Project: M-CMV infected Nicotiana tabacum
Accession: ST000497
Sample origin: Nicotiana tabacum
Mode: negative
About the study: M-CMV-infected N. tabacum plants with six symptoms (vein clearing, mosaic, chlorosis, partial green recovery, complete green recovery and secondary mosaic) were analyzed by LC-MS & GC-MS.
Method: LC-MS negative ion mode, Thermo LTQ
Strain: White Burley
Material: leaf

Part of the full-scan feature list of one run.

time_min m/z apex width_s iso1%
5.76 369.2 1.5e3 2 -
5.76 298.4 1.1e3 5 -
5.76 632.4 1.0e3 2 -
5.76 905.5 8.8e2 4 -
5.77 381.3 4.3e3 4 -
5.77 367.3 4.2e3 2 -
5.77 711.7 3.0e3 3 -
5.77 842.6 2.9e3 3 -
5.77 539.4 2.9e3 2 -
5.77 769.8 2.6e3 3 -
5.77 796.5 2.3e3 5 -
5.77 170.2 2.1e3 3 -
5.77 704.6 2.1e3 3 -
5.77 368.5 1.9e3 4 -
5.77 600.6 1.7e3 4 -
5.77 550.7 1.4e3 2 -
5.77 926.7 1.4e3 5 -
5.77 555.6 1.0e3 3 -
5.77 440.7 9.2e2 4 -
5.77 200.2 7.4e2 2 -
5.78 780.7 2.4e3 15 -
5.78 408.5 2.4e3 4 -
5.78 841.4 2.2e3 3 -
5.78 228.7 2.0e3 2 -
5.78 625.3 1.6e3 3 -
5.78 436.5 1.6e3 3 -
5.78 911.7 1.4e3 6 -
5.78 551.5 8.4e2 3 -
5.79 314.3 3.4e3 5 -
5.79 901.5 3.3e3 3 -
5.79 385.3 2.4e3 6 -
5.79 840.8 2.4e3 5 -
5.79 963.6 1.3e3 2 -
5.79 899.3 6.9e2 5 -
5.80 479.5 2.9e3 9 -
5.80 537.1 2.9e3 2 -
5.80 733.8 2.4e3 7 -
5.80 425.5 1.9e3 3 -
5.80 412.4 1.7e3 4 -
5.80 271.3 1.4e3 7 -
5.80 903.8 1.0e3 4 -
5.80 678.9 4.0e3 3 -
5.80 811.6 3.7e3 5 -
5.80 844.1 2.7e3 4 -
5.80 710.7 2.2e3 8 -
5.80 257.3 2.2e3 3 -
5.80 657.4 1.8e3 2 -
5.80 919.5 1.0e3 5 -
5.81 389.3 3.1e3 7 -
5.81 610.9 2.8e3 10 -
5.81 674.7 2.6e3 4 -
5.81 787.6 2.4e3 4 -
5.81 942.8 2.3e3 7 -
5.81 429.4 2.2e3 7 -
5.81 596.6 1.8e3 3 -
5.81 932.4 1.4e3 3 -
5.81 462.7 1.3e3 3 -
5.81 609.5 1.3e3 5 -
5.81 597.8 1.2e3 3 -
5.81 587.7 1.1e3 2 -
5.81 985.8 9.0e2 5 -
5.81 463.6 8.9e2 4 -
5.82 354.6 4.4e3 2 -
5.82 735.7 2.6e3 3 -
5.82 668.8 2.1e3 2 -
5.82 88.1 1.7e3 4 -
5.82 769.4 1.6e3 6 -
5.82 959.2 1.6e3 3 -
5.82 771.7 1.4e3 6 -
5.82 116.1 9.9e2 6 -
5.82 853.8 4.2e3 2 -
5.82 818.9 4.0e3 5 -
5.82 778.4 3.9e3 3 -
5.82 817.7 3.5e3 3 -
5.82 734.7 3.2e3 6 -
5.82 812.6 2.6e3 5 -
5.82 409.4 2.4e3 3 -
5.82 153.1 2.2e3 8 -
5.82 956.4 2.0e3 3 -
5.82 926.1 2.0e3 3 -
5.82 547.6 1.7e3 2 -
5.82 949.2 1.6e3 4 -
5.82 573.5 1.5e3 4 -
5.82 971.5 1.4e3 2 59
5.82 895.9 1.3e3 3 -
5.82 770.8 1.3e3 13 -
5.82 786.6 1.1e3 6 -
5.82 907.8 1.0e3 5 -
5.82 604.7 1.0e3 3 -
5.82 364.4 6.8e2 2 -
5.83 327.4 4.0e3 3 -
5.83 698.8 3.0e3 4 -
5.83 430.5 2.9e3 4 -
5.83 849.5 2.7e3 2 -
5.83 828.1 2.7e3 9 -
5.83 830.2 2.2e3 6 -
5.83 918.5 1.9e3 6 -
5.83 428.7 1.8e3 3 -
5.83 655.7 1.7e3 3 -
5.83 265.4 1.7e3 2 -
5.83 889.6 1.7e3 3 -
5.83 535.7 1.6e3 4 -
5.83 766.5 1.5e3 2 -
5.83 799.7 1.4e3 4 -
5.83 959.6 1.4e3 5 -
5.83 174.1 1.4e3 8 -
5.83 593.7 1.1e3 2 -
5.83 98.0 9.3e2 5 -
5.83 487.5 9.0e2 8 -
5.84 854.5 3.8e3 4 -
5.84 918.0 3.3e3 6 -
5.84 862.9 3.3e3 3 -
5.84 752.5 2.9e3 5 71
5.84 782.6 2.7e3 5 -
5.84 667.9 2.6e3 4 -
5.84 545.5 2.3e3 5 -
5.84 684.9 2.2e3 3 -
5.84 868.7 1.8e3 3 -
5.84 538.6 1.8e3 8 -
5.84 757.7 1.6e3 5 -
5.84 557.5 1.4e3 2 -
5.84 553.0 1.4e3 4 -
5.84 455.3 1.1e3 6 -
5.85 396.5 3.8e3 2 -
5.85 931.4 3.3e3 6 -
5.85 924.8 3.3e3 4 -
5.85 802.0 3.2e3 8 -
5.85 449.4 2.8e3 3 -
5.85 506.5 2.2e3 4 -
5.85 975.0 2.1e3 6 -
5.85 726.7 1.7e3 4 -
5.85 852.7 1.4e3 4 -
5.85 621.9 8.7e2 3 -
5.86 802.5 4.4e3 4 -
5.86 863.4 4.1e3 6 61
5.86 507.5 2.4e3 12 -
5.86 675.1 1.9e3 6 -
5.86 391.2 1.8e3 6 -
5.86 313.4 1.6e3 7 -
5.86 889.1 1.4e3 4 -
5.86 211.1 1.3e3 2 -
5.86 250.5 1.1e3 5 -
5.86 431.4 4.1e3 7 -
5.86 328.6 3.1e3 2 -
5.86 825.6 2.8e3 3 -
5.86 693.4 2.5e3 3 -
5.86 443.3 1.9e3 6 -
5.86 935.5 1.8e3 4 -
5.86 961.4 1.3e3 4 -
5.86 551.4 1.2e3 3 -
5.87 673.6 4.1e3 7 -
5.87 781.5 3.0e3 7 -
5.87 654.9 2.8e3 8 -
5.87 336.5 1.5e3 20 -
5.87 378.2 1.5e3 3 -
5.87 267.3 1.2e3 18 -
5.87 879.5 1.1e3 6 -
5.88 369.4 4.2e3 2 -
5.88 779.1 3.9e3 5 -
5.88 842.4 3.0e3 16 -
5.88 486.3 2.8e3 7 -
5.88 180.2 2.5e3 8 -
5.88 923.1 2.0e3 2 -
5.88 877.7 1.8e3 8 -
5.88 613.3 1.6e3 5 -
5.88 692.4 1.2e3 3 -
5.88 128.1 9.4e2 6 -
5.88 665.0 4.4e3 5 -
5.88 805.1 4.2e3 10 -
5.88 787.3 3.3e3 2 -
5.88 693.0 2.0e3 4 -
5.88 753.7 1.9e3 3 -
5.88 915.5 1.4e3 8 -
5.88 452.7 1.0e3 2 -
5.88 890.6 8.0e2 2 -
5.88 569.7 6.8e2 3 -
5.89 334.6 3.9e3 6 -
5.89 637.5 3.4e3 8 -
5.89 888.2 3.2e3 19 -
5.89 515.4 2.9e3 6 -
5.89 857.5 2.6e3 5 -
5.89 131.1 2.4e3 16 -
5.89 653.7 2.4e3 6 -
5.89 371.2 2.3e3 8 -
5.89 829.0 1.9e3 8 -
5.89 616.7 9.1e2 6 -
5.90 668.7 2.9e3 8 -
5.90 395.7 2.7e3 5 -
5.90 783.6 2.2e3 3 -
5.90 198.3 2.1e3 3 -
5.90 549.5 1.3e3 14 -
5.90 233.3 9.7e2 10 -
5.90 862.1 3.3e3 6 -
5.90 806.5 2.6e3 12 -
5.90 957.7 2.0e3 4 -
5.90 228.5 1.9e3 4 -
5.90 341.5 1.7e3 3 -
5.90 921.3 1.3e3 3 -
5.90 323.5 1.0e3 9 -
5.90 655.7 8.9e2 2 -
5.90 921.9 8.5e2 4 -
5.91 381.6 3.1e3 5 -
5.91 730.9 2.6e3 4 -
5.91 735.7 2.3e3 4 -
5.91 809.6 2.0e3 5 -
5.91 727.5 1.7e3 9 69
5.91 587.6 1.7e3 3 -
5.91 685.1 1.2e3 4 -
5.91 983.1 1.1e3 4 -
5.92 425.5 2.8e3 3 -
5.92 649.7 2.0e3 7 -
5.92 438.6 1.7e3 6 -
5.92 625.6 1.5e3 9 -
5.92 335.6 1.4e3 4 -
5.92 711.0 1.4e3 5 -
5.92 326.6 1.1e3 6 -
5.92 412.6 1.0e3 5 -
5.93 868.2 3.3e3 2 -
5.93 604.7 3.1e3 4 52
5.93 724.9 2.4e3 5 -
5.93 768.5 2.2e3 9 -
5.93 677.9 1.7e3 5 -
5.93 553.6 1.6e3 9 -
5.93 853.3 1.4e3 4 -
5.93 413.8 1.3e3 4 -
5.93 971.6 1.2e3 4 -
5.94 697.5 3.7e3 5 -
5.94 955.8 1.8e3 6 -
5.94 898.6 1.0e3 4 -
5.94 611.7 9.5e2 4 -
5.94 891.7 8.2e2 6 -
5.94 989.2 7.5e2 5 -
5.94 411.6 2.6e3 5 -
5.94 536.7 2.0e3 6 -
5.94 867.5 2.0e3 11 -
5.94 594.9 1.5e3 4 -
5.94 687.2 9.6e2 7 -
5.95 736.7 4.3e3 4 -
5.95 494.6 3.6e3 3 -
5.95 865.7 2.2e3 5 64
5.95 709.0 2.2e3 8 -
5.95 495.5 2.0e3 5 -
5.95 114.1 1.7e3 14 -
5.95 850.6 1.5e3 6 -
5.95 493.6 1.4e3 12 -
5.95 864.6 1.3e3 2 -
5.95 338.6 1.2e3 6 -
5.95 688.8 1.2e3 6 -
5.95 606.9 1.0e3 6 -
5.95 126.1 9.8e2 9 -
5.96 765.5 3.4e3 6 -
5.96 269.4 2.6e3 13 -
5.96 420.6 2.0e3 9 -
5.96 586.9 1.8e3 3 -
5.96 970.5 1.6e3 8 -
5.96 931.4 1.5e3 3 69
5.96 883.1 1.4e3 7 -
5.96 715.7 1.4e3 13 -
5.96 714.8 9.4e2 5 -
5.96 191.2 8.2e2 3 -
5.96 829.6 4.4e3 5 -
5.96 383.5 4.4e3 5 42
5.96 766.8 3.0e3 8 -
5.96 867.9 2.6e3 2 -
5.96 795.6 2.2e3 5 -
5.96 897.4 1.7e3 15 -
5.96 190.2 1.6e3 7 -
5.96 917.6 1.5e3 5 -
5.96 890.8 1.2e3 3 -
5.97 527.6 3.0e3 3 48
5.97 968.6 2.1e3 7 -
5.97 957.0 2.0e3 5 37
5.97 566.7 1.7e3 8 -
5.97 711.6 1.5e3 7 -
5.97 854.5 1.4e3 5 -
5.97 889.0 1.1e3 3 -
5.97 337.4 8.6e2 5 -
5.98 562.7 3.8e3 9 -
5.98 765.8 3.2e3 5 -
5.98 599.4 2.9e3 4 -
5.98 694.9 2.8e3 7 -
5.98 844.5 2.8e3 5 -
5.98 779.7 2.8e3 12 -
5.98 730.7 1.4e3 2 -
5.98 941.4 1.3e3 3 -
5.98 800.8 1.2e3 4 -
5.98 452.7 1.2e3 5 -
5.98 393.4 1.1e3 4 -
5.99 816.7 3.6e3 5 -
5.99 585.6 2.1e3 5 -
5.99 804.6 1.9e3 7 -
5.99 535.5 1.8e3 3 -
5.99 182.2 1.6e3 4 -
5.99 278.5 1.3e3 3 -
5.99 796.6 1.3e3 8 -
5.99 139.1 1.2e3 17 -
5.99 898.3 1.1e3 7 -
5.99 826.8 1.0e3 8 -
5.99 690.7 9.2e2 6 -
5.99 529.7 9.2e2 10 -
6.00 552.4 2.4e3 4 -
6.00 315.2 2.4e3 4 -
6.00 88.0 2.0e3 11 -
6.00 498.4 1.0e3 2 -
6.00 509.5 6.8e2 6 -
6.00 241.3 3.9e3 3 -
6.00 822.6 2.7e3 10 -
6.00 563.6 2.7e3 7 -
6.00 709.6 2.6e3 6 -
6.00 860.7 2.4e3 4 -
6.00 395.3 2.3e3 7 -
6.00 943.0 2.0e3 8 -
6.00 862.6 1.9e3 4 -
6.00 920.6 1.6e3 4 -
6.00 225.2 1.6e3 5 -
6.00 934.9 1.3e3 4 -
6.00 630.9 1.3e3 9 -
6.00 889.5 1.2e3 3 -
6.00 754.7 8.7e2 4 -
6.00 489.5 7.0e2 3 -
6.01 277.4 3.2e3 13 -
6.01 805.6 2.1e3 10 -
6.01 969.6 1.9e3 8 -
6.01 794.6 1.7e3 6 -
6.01 641.6 1.7e3 3 -
6.01 395.6 1.6e3 4 -
6.01 521.6 1.6e3 4 -
6.01 797.7 1.6e3 6 -
6.01 901.7 1.3e3 5 -
6.01 505.3 1.2e3 3 -
6.01 592.9 1.1e3 6 -
6.01 878.7 9.3e2 5 -
6.01 201.2 9.1e2 8 -
6.01 197.2 8.3e2 5 -
6.01 368.4 8.1e2 4 -
6.02 848.3 3.5e3 10 -
6.02 967.6 3.2e3 11 -
6.02 537.6 3.0e3 14 -
6.02 424.6 2.6e3 4 -
6.02 870.9 2.5e3 4 -
6.02 226.3 1.9e3 11 -
6.02 388.6 1.7e3 4 -
6.02 857.6 1.5e3 6 -
6.02 551.6 9.2e2 7 -
6.02 866.3 8.0e2 3 -
6.02 220.3 7.6e2 3 -
6.03 862.1 3.7e3 6 -
6.03 339.4 2.7e3 5 -
6.03 431.6 1.3e3 8 -
6.03 132.2 1.2e3 4 -
6.03 922.4 1.2e3 6 -
6.03 335.4 1.1e3 8 -
6.03 432.7 9.0e2 6 -
6.03 188.2 8.1e2 8 -
6.04 350.6 3.6e3 3 -
6.04 955.5 2.7e3 10 -
6.04 328.9 2.6e3 2 -
6.04 354.6 2.2e3 3 -
6.04 93.9 2.1e3 5 -
6.04 730.9 1.6e3 4 -
6.04 545.5 1.5e3 4 -
6.04 427.3 1.3e3 2 -
6.04 989.4 7.3e2 4 -
6.04 465.5 6.5e2 8 -
6.04 282.7 3.3e3 2 -
6.04 144.2 2.7e3 8 -
6.04 843.6 2.1e3 11 -
6.04 929.5 2.1e3 7 66
6.04 349.5 2.1e3 3 -
6.04 90.1 2.1e3 8 -
6.04 429.2 2.0e3 8 -
6.04 935.5 1.4e3 9 -
6.04 120.1 1.3e3 14 -
6.04 211.0 1.0e3 3 -
6.04 232.2 8.4e2 3 -
6.04 578.7 8.3e2 5 -
6.05 460.6 4.4e3 28 -
6.05 160.2 1.7e3 4 -
6.05 462.6 1.7e3 13 -
6.05 915.6 1.5e3 3 -
6.05 808.5 1.2e3 7 -
6.05 251.3 1.2e3 4 -
6.05 174.0 9.9e2 3 -
6.05 800.9 9.7e2 3 -
6.05 635.0 8.7e2 4 -
6.06 710.6 3.5e3 4 -
6.06 823.7 2.7e3 12 -
6.06 415.3 2.2e3 3 -
6.06 609.3 2.0e3 5 -
6.06 250.4 1.8e3 5 -
6.06 299.4 1.4e3 9 -
6.06 200.2 1.1e3 19 -
6.06 611.7 9.8e2 4 -
6.06 292.3 7.5e2 4 -
6.06 301.3 5.9e2 5 -
6.06 373.7 3.1e3 3 -
6.06 567.6 2.2e3 3 -
6.06 298.5 2.1e3 2 -
6.06 534.6 1.7e3 3 -
6.06 341.4 1.6e3 2 -
